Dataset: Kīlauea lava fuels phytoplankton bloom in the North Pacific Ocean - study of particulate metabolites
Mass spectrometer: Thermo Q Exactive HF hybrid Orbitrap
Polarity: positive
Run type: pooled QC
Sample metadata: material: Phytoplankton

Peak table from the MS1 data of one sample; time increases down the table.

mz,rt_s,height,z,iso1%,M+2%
201.0656,57,6.2e4,-,-,-
286.9496,57,5.6e4,-,-,-
264.0471,57,4.1e4,-,-,-
202.9972,58,7.3e5,1,13,-
317.1345,58,3.7e5,-,-,-
247.1289,58,2.5e5,-,-,-
233.1245,58,1.4e5,-,-,-
272.9616,58,9.6e4,-,-,-
228.0801,58,7.7e4,-,-,-
249.9456,58,6.0e4,-,-,-
260.9559,58,4.7e4,-,-,-
310.1762,58,4.5e4,-,-,-
94.5472,58,3.5e5,-,-,-
244.0238,58,3.3e5,-,-,-
221.0078,58,3.1e5,-,-,-
197.1223,58,2.6e5,-,-,-
148.0726,58,9.3e4,-,-,-
299.1602,58,8.8e4,-,-,-
309.9392,58,8.3e4,-,-,-
308.7626,58,7.8e4,-,-,-
186.0277,58,7.7e4,-,-,-
191.9267,58,7.1e4,-,-,-
293.9615,58,6.8e4,-,-,-
257.8887,58,6.6e4,-,-,-
234.9471,58,6.5e4,-,-,-
294.8852,58,5.7e4,-,-,-
182.5155,58,5.2e4,-,-,-
112.0760,58,5.0e4,-,-,-
198.0623,58,5.1e5,-,-,-
119.0494,58,3.3e5,-,-,-
202.0336,58,2.5e5,-,-,-
301.1396,58,1.0e5,-,-,-
151.9374,58,9.4e4,-,-,-
354.0889,58,8.3e4,-,-,-
121.0651,58,7.7e4,-,-,-
250.0560,58,6.3e4,-,-,-
199.1693,58,6.2e4,-,-,-
252.9406,58,5.8e4,-,-,-
247.9558,58,5.5e4,-,-,-
133.9269,58,4.9e4,-,-,-
194.0098,58,4.4e4,-,-,-
123.0439,59,6.4e5,-,-,-
147.0441,59,3.3e5,-,-,-
91.0548,59,2.1e5,-,-,-
166.0725,59,2.1e5,-,-,-
226.0451,59,1.9e5,-,-,-
91.0281,59,1.1e5,-,-,-
182.5901,59,1.1e5,-,-,-
229.1548,59,8.2e4,-,-,-
330.8629,59,7.4e4,-,-,-
109.0652,59,6.5e4,-,-,-
191.9561,59,6.5e4,-,-,-
214.1098,59,6.4e4,-,-,-
177.0509,59,5.9e4,-,-,-
328.8277,59,4.7e4,-,-,-
185.1649,59,5.1e5,-,-,-
203.1391,59,2.7e5,-,-,-
331.1864,59,1.3e5,-,-,-
181.0717,59,1.2e5,-,-,-
194.1394,59,1.0e5,-,-,-
160.9821,59,9.5e4,-,-,-
180.5746,59,9.2e4,-,-,-
169.5638,59,5.8e4,-,-,-
143.0679,59,5.0e5,-,-,-
379.1478,59,1.9e5,-,-,-
110.5220,59,1.4e5,-,-,-
336.1654,59,7.4e4,-,-,-
213.0774,59,6.1e4,-,-,-
98.0605,59,5.8e4,-,-,-
261.1446,60,1.4e5,-,-,-
329.1708,60,1.3e5,-,-,-
170.9609,60,6.1e4,-,-,-
120.0810,60,5.3e4,-,-,-
133.9747,60,4.8e4,-,-,-
94.5460,60,5.2e5,-,-,-
217.1547,60,1.2e5,-,-,-
204.9950,60,9.3e4,-,-,-
171.1379,60,6.1e4,-,-,-
161.5974,60,5.9e4,-,-,-
175.1190,60,5.2e4,-,-,-
102.1282,60,4.5e4,-,-,-
93.0452,61,1.2e5,-,-,-
195.1210,61,8.0e4,-,-,-
170.9577,61,5.9e4,-,-,-
310.8625,61,5.4e4,-,-,-
218.9747,61,3.7e5,-,-,-
174.9534,61,2.8e5,-,-,-
285.6463,61,1.8e5,-,-,-
332.9551,61,1.4e5,-,-,-
180.5744,61,8.8e4,-,-,-
282.0949,61,8.1e4,-,-,-
215.1392,61,8.1e4,-,-,-
216.9396,61,7.6e4,-,-,-
161.0321,61,6.2e4,-,-,-
122.0370,61,5.8e4,-,-,-
127.1120,61,5.3e4,-,-,-
135.0442,61,4.8e4,-,-,-
100.1125,61,6.8e5,-,-,-
175.0788,61,1.4e5,-,-,-
216.0438,61,1.2e5,-,-,-
214.9426,61,1.0e5,-,-,-
338.1823,61,7.7e4,-,-,-
99.0141,61,7.6e4,-,-,-
183.5979,61,7.2e4,-,-,-
174.1490,61,6.4e4,-,-,-
97.0289,61,5.5e4,-,-,-
215.9800,61,5.2e4,-,-,-
122.0603,62,1.9e5,-,-,-
235.9068,62,8.7e4,-,-,-
217.9891,62,8.6e4,-,-,-
227.1026,62,7.7e4,-,-,-
193.9737,62,7.3e4,-,-,-
130.0864,62,6.6e4,-,-,-
291.0701,62,4.2e5,-,-,-
160.1081,62,2.3e5,-,-,-
269.1015,62,1.9e5,-,-,-
272.0923,62,1.9e5,-,-,-
290.0860,62,1.8e5,-,-,-
295.0712,62,1.3e5,-,-,-
133.9681,62,1.2e5,-,-,-
141.0340,62,7.1e4,-,-,-
150.0775,62,6.7e4,-,-,-
180.0445,62,5.7e4,-,-,-
217.9541,62,4.7e4,-,-,-
269.0881,62,2.9e5,-,-,-
131.9299,62,1.6e5,-,-,-
170.0965,62,4.6e4,-,-,-
222.1159,62,1.4e5,-,-,-
111.0920,62,1.4e5,-,-,-
158.1176,62,1.4e5,-,-,-
187.1441,62,9.4e4,-,-,-
206.1211,62,6.4e4,-,-,-
196.0283,62,6.1e4,-,-,-
169.0671,62,5.0e4,-,-,-
204.9570,62,4.9e4,-,-,-
228.1053,62,4.3e4,-,-,-
179.0737,62,4.3e4,-,-,-
180.5748,63,1.2e5,-,-,-
95.5460,63,7.2e4,-,-,-
280.9932,63,6.5e4,-,-,-
126.0055,63,5.1e4,-,-,-
233.9674,63,4.9e4,-,-,-
200.0076,63,4.3e4,-,-,-
260.9560,63,4.3e4,-,-,-
153.0408,63,3.1e5,-,-,-
220.9345,63,5.2e4,-,-,-
301.1395,63,6.8e5,1,15,-
240.1806,63,4.2e5,-,-,-
187.0942,63,2.2e5,-,-,-
212.1493,63,1.5e5,-,-,-
169.0685,63,1.1e5,-,-,-
233.0786,63,1.0e5,-,-,-
237.0719,63,5.3e4,-,-,-
176.9916,63,4.5e4,-,-,-
223.0054,63,4.1e4,-,-,-
182.1037,64,1.9e5,-,-,-
138.0429,64,1.3e5,-,-,-
136.0217,64,3.9e4,-,-,-
159.0278,64,5.6e5,-,-,-
146.1540,64,3.2e5,-,-,-
203.0764,64,1.4e5,-,-,-
120.0659,64,1.3e5,-,-,-
190.0336,64,1.1e5,-,-,-
180.5741,64,9.0e4,-,-,-
123.0490,64,6.7e4,-,-,-
214.0562,64,5.6e4,-,-,-
109.5220,64,5.5e4,-,-,-
143.0108,64,4.6e4,-,-,-
199.1806,64,6.6e5,1,15,-
231.0840,64,5.0e5,-,-,-
152.1281,64,2.4e5,-,-,-
184.0466,64,2.1e5,-,-,-
135.1017,64,2.0e5,-,-,-
127.0504,64,1.8e5,-,-,-
110.5220,64,1.6e5,-,-,-
219.0540,64,1.5e5,-,-,-
185.0421,64,1.3e5,-,-,-
128.0546,64,1.3e5,-,-,-
117.0913,64,1.0e5,-,-,-
196.0457,64,1.0e5,-,-,-
212.0230,64,9.2e4,-,-,-
96.0449,64,8.7e4,-,-,-
209.1020,64,7.4e4,-,-,-
116.5467,64,7.3e4,-,-,-
262.9127,64,6.7e4,-,-,-
180.1594,64,6.2e4,-,-,-
129.0660,64,6.2e4,-,-,-
177.0134,64,5.4e4,-,-,-
196.0169,64,5.3e4,-,-,-
182.5155,64,4.5e4,-,-,-
101.0714,64,4.3e4,-,-,-
154.9803,64,4.2e4,-,-,-
173.9591,64,3.8e4,-,-,-
108.5581,65,7.9e4,-,-,-
121.0650,65,5.7e4,-,-,-
152.9832,65,5.6e4,-,-,-
277.1259,65,2.7e5,-,-,-
166.0725,65,7.3e4,-,-,-
153.1274,65,6.1e4,-,-,-
181.1274,65,5.3e5,1,9,-
144.1383,65,1.1e5,-,-,-
194.0097,65,4.0e4,-,-,-
284.0990,66,7.0e5,1,11,-
289.0842,66,3.6e5,-,-,-
219.1340,66,1.9e5,-,-,-
306.0810,66,1.7e5,-,-,-
246.1449,66,8.5e4,-,-,-
311.0661,66,8.5e4,-,-,-
290.1711,66,4.6e4,-,-,-
186.0387,66,2.9e5,-,-,-
217.1546,66,1.2e5,-,-,-
133.9269,66,5.2e4,-,-,-
255.9442,66,4.3e4,-,-,-
165.9829,66,4.1e4,-,-,-
294.1814,66,1.0e5,-,-,-
180.5745,66,7.0e4,-,-,-
112.0509,66,6.5e4,-,-,-
263.1496,66,6.3e4,-,-,-
159.9637,66,5.3e4,-,-,-
253.1183,67,6.3e4,-,-,-
144.0656,67,6.3e4,-,-,-
127.1249,67,3.1e5,-,-,-
189.1234,67,2.3e5,-,-,-
109.0923,67,7.3e4,-,-,-
276.1079,67,6.8e4,-,-,-
174.5267,67,5.6e4,-,-,-
106.0655,67,4.0e4,-,-,-
179.0736,67,3.5e4,-,-,-
173.1302,67,3.1e5,-,-,-
115.9577,67,1.2e5,-,-,-
218.1750,67,4.9e4,-,-,-
113.1077,67,3.9e4,-,-,-
248.9525,67,3.8e4,-,-,-
165.0910,68,1.9e5,-,-,-
247.1290,68,6.2e4,-,-,-
232.8293,68,4.5e4,-,-,-
188.0682,68,4.0e4,-,-,-
103.0546,68,4.7e5,-,-,-
223.0940,68,4.1e5,-,-,-
206.1387,68,2.6e5,-,-,-
149.0598,68,8.5e4,-,-,-
228.1207,68,7.2e4,-,-,-
107.0495,68,6.4e4,-,-,-
157.0859,68,5.9e4,-,-,-
210.0502,68,5.8e4,-,-,-
169.0663,68,4.8e4,-,-,-
159.5598,68,4.3e4,-,-,-
129.0540,68,3.8e4,-,-,-
180.5747,68,7.6e4,-,-,-
131.0493,68,6.1e4,-,-,-
369.0506,68,4.2e4,-,-,-
194.0098,68,4.0e4,-,-,-
303.9019,68,3.9e4,-,-,-
165.0911,69,2.2e5,-,-,-
241.1046,69,1.2e5,-,-,-
183.9885,69,6.0e4,-,-,-
93.0704,69,5.2e4,-,-,-
136.0216,69,4.3e4,-,-,-
135.0805,69,4.2e4,-,-,-
230.0595,69,4.1e5,-,-,-
181.0261,69,8.7e4,-,-,-
143.0703,69,6.9e4,-,-,-
153.0546,69,3.6e4,-,-,-
119.0858,69,1.6e5,-,-,-
98.0969,69,8.2e4,-,-,-
171.0628,69,4.5e4,-,-,-
276.9335,69,3.9e4,-,-,-
210.8559,69,3.7e4,-,-,-
123.0807,70,9.8e4,-,-,-
307.1265,70,6.6e4,-,-,-
111.5223,70,5.4e4,-,-,-
113.0964,70,4.7e4,-,-,-
183.1016,70,2.5e5,-,-,-
162.0775,70,1.5e5,-,-,-
246.1701,70,1.3e5,-,-,-
147.0805,70,9.1e4,-,-,-
137.0962,70,9.1e4,-,-,-
167.0684,70,4.4e4,-,-,-
156.0142,70,4.1e4,-,-,-
331.0729,70,3.8e4,-,-,-
136.0619,70,4.3e5,-,-,-
216.0960,70,1.3e5,-,-,-
174.9766,70,4.4e4,-,-,-
297.8976,70,4.0e4,-,-,-
203.1391,71,2.4e5,-,-,-
110.5220,71,1.2e5,-,-,-
153.0736,71,8.0e4,-,-,-
213.2834,71,4.6e4,-,-,-
214.9003,71,4.4e4,-,-,-
382.8374,71,3.6e4,-,-,-
260.1606,71,1.6e5,-,-,-
200.1645,71,6.8e4,-,-,-
176.9719,71,6.0e5,-,-,-
313.1759,71,2.1e5,-,-,-
187.0942,71,9.9e4,-,-,-
185.9420,71,4.3e4,-,-,-
149.9404,72,2.7e5,-,-,-
257.9772,72,4.6e4,-,-,-
239.9168,72,4.4e4,-,-,-
152.9472,72,4.2e4,-,-,-
189.9591,72,1.9e5,-,-,-
119.0607,72,1.7e5,-,-,-
146.9614,72,1.4e5,-,-,-
248.8068,72,4.2e4,-,-,-
173.9594,72,3.6e4,-,-,-
168.0099,72,3.5e4,-,-,-
124.0414,73,8.8e5,-,-,-
233.1496,73,1.4e5,-,-,-
146.1540,73,4.2e4,-,-,-
203.0765,73,3.8e4,-,-,-
141.9587,73,3.7e5,-,-,-
180.1594,73,1.2e5,-,-,-
117.0913,73,1.0e5,-,-,-
152.1282,73,6.6e4,-,-,-
181.0972,73,6.1e4,-,-,-
156.1020,73,6.1e4,-,-,-
125.9612,73,5.7e4,-,-,-
99.0141,73,5.2e4,-,-,-
214.0639,73,4.4e4,-,-,-
159.9692,73,4.3e5,-,-,-
195.9588,73,1.2e5,-,-,-
153.0738,73,8.4e4,-,-,-
213.9694,73,7.3e4,-,-,-
107.9508,73,4.5e4,-,-,-
120.9811,74,1.7e5,-,-,-
322.1875,74,1.0e5,-,-,-
294.1449,74,5.0e4,-,-,-
311.2079,74,4.1e4,-,-,-
155.9747,74,3.9e4,-,-,-
241.0295,74,3.5e4,-,-,-
137.0459,74,7.0e5,1,7,-
297.1923,74,1.0e5,-,-,-
275.0751,74,6.3e4,-,-,-
269.1133,74,5.5e4,-,-,-
171.0628,74,4.7e4,-,-,-
243.1341,74,4.1e4,-,-,-
150.0268,74,3.7e4,-,-,-
160.0226,74,6.5e4,-,-,-
169.5637,74,4.4e4,-,-,-
148.9771,75,6.2e5,-,-,-
159.9619,75,5.1e4,-,-,-
163.0753,75,4.6e4,-,-,-
104.9082,75,4.1e4,-,-,-
114.9718,75,2.5e5,-,-,-
116.9722,75,8.6e4,-,-,-
166.9432,75,7.5e4,-,-,-
213.2835,75,4.7e4,-,-,-
313.2235,75,1.1e5,-,-,-
90.9482,75,1.0e5,-,-,-
110.5219,75,9.9e4,-,-,-
239.1027,75,5.8e4,-,-,-
223.0636,75,3.8e4,-,-,-
151.9408,75,3.5e4,-,-,-
135.9454,76,4.3e4,-,-,-
261.1446,76,4.1e5,1,13,-
296.6057,76,1.0e5,-,-,-
184.9610,76,3.5e4,-,-,-
301.1151,77,3.2e5,-,-,-
155.1067,77,7.8e4,-,-,-
135.0442,77,5.4e4,-,-,-
359.2290,77,5.3e4,-,-,-
201.1471,77,4.8e4,-,-,-
107.0496,77,3.9e4,-,-,-
162.0914,77,3.7e4,-,-,-
98.0605,77,5.5e4,-,-,-
174.9766,77,4.6e4,-,-,-
176.9275,77,4.2e4,-,-,-
220.9345,77,3.6e4,-,-,-
228.6627,77,6.7e4,-,-,-
99.0141,78,7.7e4,-,-,-
143.1067,78,2.2e5,-,-,-
271.2015,78,6.2e4,-,-,-
388.2192,78,4.4e4,-,-,-
94.5463,78,2.3e5,-,-,-
200.9913,78,5.6e4,-,-,-
122.0370,78,3.5e4,-,-,-
256.1755,79,7.1e5,1,10,-
284.2069,79,6.7e5,1,13,-
107.0859,79,8.0e4,-,-,-
277.1049,79,8.3e4,-,-,-
199.0942,79,5.7e4,-,-,-
95.5460,79,4.6e4,-,-,-
176.9523,79,3.9e4,-,-,-
123.0555,79,3.6e4,-,-,-
263.9260,79,3.6e4,-,-,-
201.1098,79,2.5e5,-,-,-
122.0603,79,1.6e5,-,-,-
253.1183,79,8.4e4,-,-,-
180.5737,79,7.4e4,-,-,-
173.9594,79,3.7e4,-,-,-
253.1481,80,1.4e5,-,-,-
160.0226,80,7.0e4,-,-,-
121.1014,80,3.9e4,-,-,-
152.0567,80,7.8e5,-,-,-
194.1289,80,5.0e5,1,10,-
268.1041,80,2.4e5,-,-,-
178.1227,80,2.3e5,-,-,-
129.9792,80,1.3e5,-,-,-
231.1203,80,6.5e4,-,-,-
213.1962,80,6.5e4,-,-,-
